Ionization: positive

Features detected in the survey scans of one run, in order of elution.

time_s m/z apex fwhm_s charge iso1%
81 330.118 4.6e4 6 - -
81 309.667 4.5e4 6 - -
81 344.134 4.3e4 6 - -
81 196.081 3.7e4 16 - -
81 126.066 3.6e4 6 - -
81 377.069 3.5e4 8 - -
81 133.032 3.5e4 6 - -
81 223.064 3.1e4 68 - -
81 290.080 2.8e4 6 - -
81 346.193 2.7e4 6 - -
81 412.138 2.7e4 6 - -
81 349.963 2.7e4 6 - -
81 423.090 2.7e4 10 - -
82 256.129 1.0e5 6 - -
82 345.322 7.5e4 10 - -
82 470.144 6.1e4 7 - -
82 173.165 6.1e4 9 2 20
82 123.055 5.7e4 34 - -
82 428.037 4.3e4 8 - -
82 276.108 3.2e4 7 - -
82 398.053 3.1e4 10 - -
82 482.108 2.9e4 7 1 30
82 248.032 2.9e4 7 - -
82 435.977 2.9e4 14 1 36
83 250.038 1.5e5 7 - -
83 346.111 5.8e4 8 - -
84 188.092 5.4e4 12 - -
84 277.068 3.7e4 8 - -
84 324.129 3.7e4 7 - -
84 137.060 3.5e4 8 - -
84 440.981 3.2e4 15 - -
84 260.076 2.7e4 10 - -
85 106.068 1.1e5 6 - -
85 393.983 6.9e4 17 - -
85 206.066 3.7e4 7 - -
85 152.070 3.6e4 8 - -
85 154.086 3.1e4 7 - -
85 129.020 2.9e4 10 - -
86 170.081 1.0e5 7 - -
86 301.296 9.9e4 8 - -
86 308.523 9.0e4 10 - -
86 151.152 6.2e4 9 - -
87 152.057 1.7e5 10 - -
87 344.091 1.0e5 7 1 9
87 159.029 3.3e4 38 - -
87 302.541 3.0e4 11 - -
88 302.040 1.8e5 11 - -
88 212.008 1.4e5 14 - -
88 307.083 1.1e5 7 2 23
89 160.076 1.1e5 27 - -
89 322.107 9.7e4 15 - -
89 173.140 5.4e4 6 - -
89 287.980 3.6e4 21 - -
90 113.034 1.9e5 4 - -
90 258.097 5.2e4 7 - -
90 122.081 3.4e4 34 - -
91 603.071 1.6e5 14 1 16
91 286.092 6.5e4 10 - -
92 166.072 4.2e4 7 - -
92 310.212 3.6e4 8 - -
93 113.034 2.8e5 5 - -
93 245.077 2.6e5 9 1 8
93 176.055 2.4e5 9 - -
93 221.092 1.2e5 7 - -
93 298.115 9.1e4 6 1 9
93 417.116 8.1e4 13 1 14
93 540.143 4.4e4 21 - -
93 158.045 4.3e4 8 - -
93 157.021 2.6e4 10 - -
94 241.155 1.8e5 27 - -
94 206.026 5.1e4 25 - -
94 262.998 4.5e4 25 - -
95 163.060 2.3e5 36 - -
95 289.089 1.8e5 9 1 6
95 397.056 1.7e5 23 1 9
95 379.045 2.7e4 27 - -
96 398.202 6.7e4 8 1 15
96 497.081 3.8e4 9 1 20
96 212.139 3.5e4 8 - -
96 312.165 3.5e4 13 - -
97 284.134 1.8e5 8 1 7
97 411.045 8.1e4 25 - -
97 366.133 4.6e4 11 - -
97 404.040 4.3e4 9 1 18
97 418.029 4.0e4 9 - -
97 114.055 3.8e4 13 - -
97 591.108 2.6e4 22 - -
98 142.050 1.5e5 10 - -
98 132.106 2.7e4 10 - -
99 319.150 2.8e5 8 1 10
99 210.037 1.2e5 9 - -
99 258.108 5.0e4 7 - -
99 165.054 3.8e4 11 - -
100 136.076 6.5e4 8 - -
100 307.186 2.6e4 8 - -
101 176.092 1.3e5 9 - -
101 474.218 3.0e4 13 1 21
102 121.065 2.2e5 4 - -
104 206.102 5.2e4 9 - -
104 376.100 3.2e4 7 - -
